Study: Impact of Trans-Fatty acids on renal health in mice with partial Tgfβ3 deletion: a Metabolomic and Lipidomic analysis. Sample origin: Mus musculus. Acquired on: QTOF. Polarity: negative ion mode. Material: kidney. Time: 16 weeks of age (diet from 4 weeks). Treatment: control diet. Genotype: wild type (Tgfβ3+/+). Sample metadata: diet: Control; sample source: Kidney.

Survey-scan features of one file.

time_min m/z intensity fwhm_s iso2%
8.48 804.067 1.0e3 156 -
8.50 377.949 1.0e3 165 -
8.50 152.900 9.9e2 24 -
8.52 740.087 1.0e3 215 -
8.53 255.943 1.3e3 170 -
8.55 796.513 2.9e3 49 -
8.55 744.048 1.9e3 195 -
8.57 884.562 1.8e3 106 -
8.58 243.890 1.3e3 220 -
8.60 281.967 1.4e3 67 -
8.63 221.976 1.1e3 11 -
8.65 746.046 1.5e3 165 -
8.68 320.887 2.3e3 415 -
8.70 917.540 1.3e3 22 -
8.70 236.950 1.1e3 52 -
8.70 772.510 1.0e3 29 -
8.72 126.881 2.9e3 722 -
8.72 370.004 2.5e3 434 -
8.72 340.984 1.1e3 12 -
8.73 283.264 1.3e3 30 -
8.73 182.897 1.2e3 185 -
8.75 886.577 1.2e3 49 -
8.77 119.010 1.0e3 7 -
8.78 459.004 3.5e3 444 -
8.80 812.512 3.0e3 15 -
8.80 355.987 1.8e3 185 -
8.83 363.928 1.3e3 126 -
8.85 381.988 2.5e3 297 -
8.85 816.538 2.5e3 47 -
8.85 256.934 1.6e3 150 -
8.85 810.525 1.1e3 82 -
8.85 712.456 1.0e3 16 -
8.87 596.011 1.8e3 295 -
8.87 465.921 1.2e3 182 -
8.88 449.972 2.0e3 150 -
8.88 431.005 1.0e3 55 -
8.92 150.915 1.3e3 41 -
8.93 326.904 1.2e3 286 -
8.95 301.932 1.7e3 176 -
8.95 776.486 1.1e3 15 -
8.97 957.979 2.1e3 23 -
8.98 956.984 2.9e3 15 -
8.98 221.975 1.1e3 11 -
8.98 281.964 1.1e3 12 -
9.00 798.526 1.6e3 33 -
9.02 862.579 1.3e3 36 -
9.02 330.977 1.3e3 293 -
9.05 819.553 1.1e3 30 -
9.05 900.567 1.1e3 22 -
9.07 859.549 1.1e3 37 -
9.08 860.561 1.6e3 41 -
9.08 340.985 1.4e3 291 -
9.10 818.549 2.3e3 30 -
9.10 752.487 1.0e3 23 -
9.15 330.954 2.0e3 175 -
9.15 523.989 1.5e3 181 -
9.17 521.993 2.5e3 258 -
9.17 430.007 2.0e3 295 -
9.20 840.537 1.3e3 19 -
9.20 800.511 1.1e3 28 -
9.22 522.993 1.2e3 216 -
9.23 221.975 1.1e3 12 -
9.25 818.068 1.4e3 39 -
9.27 745.049 1.3e3 165 -
9.27 864.539 1.1e3 23 -
9.27 289.908 1.1e3 127 -
9.28 369.012 1.0e3 131 -
9.30 533.023 2.6e3 450 -
9.30 754.502 2.0e3 38 -
9.30 799.140 1.0e3 30 -
9.32 948.991 3.4e3 5 -
9.32 812.532 1.3e3 6 -
9.32 207.976 1.2e3 96 -
9.32 971.992 1.1e3 5 -
9.32 262.912 9.8e2 45 -
9.35 792.491 1.5e3 16 -
9.38 144.943 1.0e3 55 -
9.40 61.024 9.8e2 11 -
9.42 560.215 3.3e3 14 -
9.42 552.267 2.5e3 17 52
9.42 531.238 2.1e3 12 -
9.42 562.297 1.4e3 12 -
9.43 114.989 3.5e3 308 -
9.43 135.902 3.0e3 37 -
9.43 307.856 2.9e3 521 -
9.43 495.324 2.5e3 11 -
9.43 564.251 2.1e3 13 -
9.43 90.905 2.1e3 114 -
9.43 485.274 1.8e3 12 -
9.43 529.237 1.7e3 11 -
9.43 528.238 1.5e3 11 -
9.43 916.621 1.5e3 14 -
9.43 174.878 1.4e3 23 -
9.43 137.899 1.4e3 23 -
9.43 563.332 1.4e3 10 -
9.43 138.907 1.3e3 15 -
9.43 129.880 1.3e3 193 -
9.43 393.172 1.2e3 71 -
9.43 122.931 1.1e3 30 -
9.43 906.597 1.1e3 12 62
9.43 117.932 1.1e3 36 -
9.45 930.940 3.5e3 185 -
9.45 338.874 2.7e3 36 -
9.45 473.284 2.4e3 21 -
9.45 611.320 2.1e3 10 -
9.45 554.223 1.7e3 13 -
9.45 176.951 1.4e3 47 -
9.45 525.239 1.3e3 10 -
9.45 263.867 1.3e3 61 -
9.45 861.673 1.2e3 9 -
9.45 514.276 1.2e3 12 -
9.45 530.239 1.2e3 9 -
9.45 635.410 1.1e3 11 -
9.45 57.951 1.1e3 333 -
9.45 139.890 1.0e3 19 -
9.45 61.989 9.9e2 65 -
9.45 128.932 9.9e2 63 -
9.47 217.861 2.3e3 659 -
9.47 262.859 1.9e3 84 -
9.47 420.844 1.9e3 195 -
9.47 218.868 1.7e3 127 -
9.47 130.888 1.2e3 75 -
9.47 92.902 1.1e3 85 -
9.47 406.862 1.0e3 86 -
9.48 93.909 3.3e3 28 -
9.48 235.926 3.1e3 196 -
9.48 239.904 1.7e3 52 -
9.48 889.678 1.5e3 11 -
9.48 126.936 1.4e3 17 -
9.48 974.932 1.1e3 33 -
9.50 94.918 1.5e3 120 -
9.50 202.929 1.0e3 55 -
9.52 546.189 2.0e3 19 -
9.52 341.109 1.0e3 127 -
9.53 995.939 2.1e3 92 -
9.53 548.187 1.9e3 17 35
9.53 288.936 1.4e3 354 -
9.53 313.078 1.3e3 70 -
9.53 950.946 1.0e3 123 -
9.57 740.486 1.8e3 17 -
9.57 236.951 1.1e3 11 -
9.60 129.976 1.9e3 192 -
9.63 741.490 1.0e3 38 -
9.65 299.026 1.3e3 189 -
9.67 180.987 3.4e3 11 -
9.67 874.585 1.0e3 17 -
9.68 920.595 2.5e3 18 -
9.68 176.952 1.4e3 28 -
9.70 184.877 1.0e3 29 -
9.70 180.915 1.0e3 10 -
9.73 738.472 1.0e3 27 -
9.77 225.005 1.2e3 88 -
9.78 842.547 2.0e3 56 -
9.78 225.916 1.6e3 171 -
9.80 867.556 1.3e3 57 -
9.87 742.502 2.6e3 23 -
9.87 804.519 1.2e3 50 -
9.87 401.975 1.2e3 240 -
9.90 503.066 1.9e3 163 -
9.93 226.998 1.8e3 168 -
9.93 725.122 1.6e3 158 -
9.93 844.488 1.5e3 17 -
9.93 899.530 1.2e3 20 -
9.95 746.045 1.4e3 246 -
9.98 831.558 1.2e3 37 -
9.98 371.005 1.0e3 236 -
10.00 430.007 1.8e3 241 -
10.00 917.539 1.1e3 36 -
10.00 226.967 1.1e3 15 -
10.02 128.878 2.3e3 645 -
10.02 283.008 1.1e3 179 -
10.05 671.030 1.1e3 243 -
10.07 430.047 1.2e3 162 -
10.08 830.555 2.8e3 35 -
10.12 225.005 1.1e3 19 -
10.15 568.263 2.3e3 13 -
10.15 558.233 2.3e3 14 -
10.17 549.338 2.6e3 13 -
10.18 523.339 1.1e3 10 -
10.20 560.231 1.9e3 14 -
10.23 221.970 1.1e3 7 -
10.27 651.104 1.5e3 169 -
10.27 561.338 1.4e3 11 -
10.28 258.916 1.1e3 184 -
10.28 726.118 1.1e3 167 -
10.30 255.940 1.2e3 18 -
10.30 580.262 1.0e3 15 -
10.32 145.897 1.2e3 64 -
10.32 570.236 1.2e3 10 -
10.35 181.926 1.9e3 249 -
10.37 282.011 1.8e3 187 -
10.38 370.003 2.7e3 246 -
10.38 193.030 1.4e3 40 -
10.38 211.021 1.3e3 109 -
10.38 901.546 1.3e3 21 -
10.42 819.067 1.7e3 241 -
10.43 850.560 1.3e3 35 -
10.43 255.943 1.2e3 56 -
10.47 403.049 1.1e3 166 -
10.48 170.871 1.0e3 281 -
10.50 356.030 3.5e3 167 -
10.52 744.048 1.8e3 243 -
10.52 801.136 1.2e3 203 -
10.53 221.974 1.2e3 12 -
10.55 255.011 3.6e3 228 -
10.57 180.900 2.4e3 144 -
10.57 383.353 1.3e3 19 -
10.57 762.509 1.0e3 51 -
10.58 180.917 1.6e3 162 -
10.60 752.487 1.3e3 18 -
10.62 1038.656 1.6e3 11 -
10.62 1084.662 1.4e3 14 -
10.62 786.503 1.1e3 49 -
10.63 129.867 1.2e3 238 -
10.63 281.967 1.1e3 83 -
10.67 330.031 1.5e3 91 -
10.67 1225.741 1.1e3 15 -
10.68 117.931 1.2e3 215 -
10.70 800.137 1.7e3 175 -
10.70 363.928 1.3e3 152 -
10.70 241.058 1.0e3 61 -
10.72 778.563 1.2e3 25 -
10.72 221.976 1.0e3 7 -
10.75 720.538 1.6e3 25 -
10.75 822.062 1.0e3 208 -
10.77 236.950 1.2e3 68 -
10.80 429.048 2.8e3 167 -
10.80 788.524 1.3e3 55 -
10.80 810.528 1.2e3 55 -
10.80 239.907 1.2e3 12 -
10.82 719.534 3.3e3 23 -
10.82 742.502 2.8e3 19 -
10.82 799.140 2.1e3 166 -
10.82 176.950 1.4e3 128 -
10.82 150.963 1.1e3 189 -
10.85 194.923 1.1e3 175 -
10.85 369.012 1.0e3 101 -
10.87 868.569 2.3e3 74 -
10.88 876.604 2.3e3 15 -
10.88 742.544 2.1e3 13 -
10.90 180.987 3.3e3 12 -
10.93 740.487 3.3e3 18 -
10.97 258.917 1.0e3 27 -
10.98 221.975 1.1e3 29 -
10.98 184.950 9.8e2 99 -
11.00 804.522 1.3e3 42 -
11.02 357.027 1.9e3 163 -
11.03 292.981 1.1e3 30 -
11.03 840.537 1.0e3 29 -
11.05 804.532 1.4e3 10 -
11.05 844.567 1.2e3 65 -
11.05 886.580 1.2e3 37 -
11.05 158.893 1.1e3 172 -
11.08 225.005 1.1e3 147 -
11.12 867.555 1.2e3 27 -
11.12 371.958 1.1e3 161 -
11.12 846.582 1.0e3 43 -
11.15 866.507 2.9e3 20 -
11.15 1068.667 2.5e3 11 28
11.15 413.003 1.7e3 243 -
11.15 248.963 1.7e3 231 -
11.17 866.550 2.3e3 27 -
11.17 596.011 2.2e3 238 -
11.17 842.535 1.3e3 15 -
11.18 867.539 1.1e3 5 -
11.20 846.500 1.9e3 16 -
11.22 256.953 1.2e3 23 -
11.23 444.021 1.2e3 245 -
11.23 368.006 9.9e2 224 -
11.25 826.532 1.1e3 65 -
11.28 172.867 1.1e3 238 -
11.30 339.988 2.8e3 245 -
11.30 891.477 1.8e3 24 33
11.30 890.473 1.8e3 29 -
11.30 386.983 1.2e3 249 -
11.30 426.891 1.1e3 372 -
11.32 685.529 2.7e3 29 -
11.32 255.942 1.7e3 133 -
11.35 841.502 2.7e3 17 -
11.35 864.538 1.2e3 33 -
11.35 236.950 1.0e3 8 -
11.37 207.976 1.3e3 111 -
11.37 237.020 1.2e3 215 -
11.37 876.498 1.2e3 27 -
11.38 881.523 1.6e3 31 -
11.38 797.517 1.2e3 29 -
11.40 748.560 1.8e3 25 -
11.42 974.603 1.0e3 16 -
11.43 793.502 2.5e3 18 -
11.43 518.039 1.0e3 224 -
11.47 820.064 2.0e3 234 -
11.47 158.940 1.1e3 36 -
11.48 180.987 3.3e3 11 -
11.50 760.557 2.1e3 12 -
11.50 714.552 1.5e3 13 -
11.53 467.917 1.1e3 150 -
11.55 377.949 1.1e3 95 -
11.58 821.064 1.2e3 228 -
11.58 554.480 1.0e3 13 -
11.60 465.920 1.5e3 159 -
11.60 162.839 1.3e3 182 -
11.62 859.162 1.0e3 201 -
11.62 494.878 9.9e2 230 -
11.65 765.574 1.8e3 23 -
11.67 818.067 2.3e3 242 -
11.68 577.086 1.5e3 222 -
11.68 289.907 1.1e3 61 -
11.70 899.527 1.1e3 18 -
11.72 794.528 1.7e3 25 -
11.72 300.936 9.8e2 161 -
11.73 248.962 1.7e3 51 -
11.73 258.916 1.1e3 85 -
11.75 294.955 9.9e2 118 -
11.77 763.560 2.6e3 24 -
11.77 878.088 1.3e3 177 -
11.77 256.952 1.3e3 19 -
11.77 296.992 1.2e3 209 -
11.78 449.971 2.1e3 161 -
11.82 770.526 2.4e3 22 -
11.82 242.944 2.2e3 298 -
11.83 329.958 1.5e3 164 -
11.85 281.967 1.3e3 30 -
11.85 880.085 1.1e3 208 -
11.87 180.987 2.9e3 11 -
11.87 226.966 1.3e3 138 -
11.87 597.011 1.1e3 234 -
11.88 158.979 3.7e3 415 -
11.88 879.088 1.0e3 198 -
11.90 376.951 1.6e3 160 -
11.90 164.930 1.3e3 134 -
11.90 327.957 1.0e3 8 -
11.92 256.935 1.7e3 134 -
11.92 340.985 1.3e3 245 -
11.93 292.984 1.3e3 24 -
11.95 374.955 3.0e3 229 -
11.95 310.931 1.5e3 100 -
11.97 160.842 1.6e3 58 -
11.97 402.976 1.1e3 234 -
11.98 161.894 1.1e3 86 -
12.00 721.526 1.2e3 24 -
12.03 521.992 2.9e3 177 -
12.03 670.029 1.8e3 243 -
12.05 293.987 2.7e3 245 -
12.07 352.859 2.9e3 109 -
12.07 330.953 2.0e3 160 -
12.08 292.987 1.2e3 8 -
12.10 870.584 1.0e3 100 -
12.12 191.954 2.3e3 751 -
12.13 693.472 1.0e3 20 -
12.20 570.466 1.2e3 14 -
12.22 679.411 3.5e3 20 -
12.22 669.382 1.5e3 18 60
12.22 443.830 1.2e3 175 -
12.22 597.485 1.0e3 15 -
12.23 256.935 1.9e3 96 -
12.23 598.008 1.4e3 166 -
12.23 394.891 1.3e3 185 -
12.25 534.490 1.6e3 12 -
12.25 378.919 1.1e3 202 -
12.27 867.519 2.3e3 32 -
12.30 806.532 1.4e3 67 -
12.30 239.907 1.1e3 9 -
12.30 256.952 1.0e3 19 -
12.32 235.926 2.9e3 100 -
12.32 523.989 1.5e3 161 -
12.32 672.027 1.2e3 245 -
12.33 448.976 1.8e3 229 -
12.33 451.969 1.0e3 163 -
12.33 798.529 1.0e3 30 -
12.35 774.529 3.2e3 28 -
12.35 807.509 1.7e3 21 -
12.35 853.578 1.2e3 96 -
12.38 534.020 2.0e3 236 -
12.42 782.532 3.0e3 21 -
12.42 830.094 2.6e3 291 -
12.42 682.057 1.6e3 254 -
12.43 219.968 2.2e3 251 -
12.43 843.513 1.7e3 25 -
12.43 1051.449 1.3e3 29 -
12.43 861.544 1.3e3 35 -
12.43 740.536 9.8e2 23 -
12.45 820.532 2.4e3 28 -
12.47 960.475 2.9e3 26 35
12.47 945.510 1.9e3 22 -
12.47 221.971 1.3e3 13 -
12.47 1028.460 1.1e3 32 -
12.47 805.525 1.1e3 22 -
12.47 740.087 1.1e3 258 -
12.48 799.532 3.6e3 24 -
12.48 951.526 3.2e3 29 -
12.48 915.476 3.1e3 27 -
12.48 983.461 1.8e3 27 -
12.48 982.456 1.6e3 32 -
12.48 1013.496 1.0e3 31 -
12.50 914.471 2.1e3 22 -
12.50 764.554 2.1e3 20 -
12.50 295.993 1.8e3 247 -
12.50 166.866 1.5e3 251 -
12.50 1029.466 1.3e3 24 -
12.50 829.499 1.3e3 28 -
